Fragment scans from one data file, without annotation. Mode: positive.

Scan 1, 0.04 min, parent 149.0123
mz,intensity
84.9605,100
121.0289,18
102.9709,18
120.9814,4
105.9635,4
93.0706,3
121.1015,3
93.0342,3

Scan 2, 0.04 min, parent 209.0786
mz,intensity
209.0790,100
84.9606,8
149.0607,6
149.0966,5
153.0913,5
109.0654,4
96.1011,4
57.0709,4
111.0060,4
74.8816,3

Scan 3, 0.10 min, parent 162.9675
mz,intensity
84.9604,100
105.0342,14
102.9710,14
145.1014,5
120.9815,5
135.0808,5
152.9897,4
107.0861,4
149.0453,4
117.0702,4

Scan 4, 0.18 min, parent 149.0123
mz,intensity
84.9605,100
121.0289,26
102.9710,20
120.9814,5
105.9636,4
93.0343,4
107.0863,3
65.0394,3

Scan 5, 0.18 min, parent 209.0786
mz,intensity
209.0790,100
57.0708,9
121.1019,8
84.9603,6
191.9310,4
198.9335,4
184.8868,4
118.9679,4
100.1128,4
83.0865,4

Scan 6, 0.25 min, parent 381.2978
mz,intensity
381.2981,100
208.8765,8
228.1993,8
242.2462,8
78.0212,6

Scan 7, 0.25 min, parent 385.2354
mz,intensity
385.2360,100
123.0422,16
244.7697,8
272.2270,8
195.0984,7
90.0730,7
207.8853,7
79.1134,6
261.0577,6
291.2490,6

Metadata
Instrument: Q Exactive
Run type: standard
Material: chemical standards for GNPS library
Project: MSMS-Chooser - GNPS00007
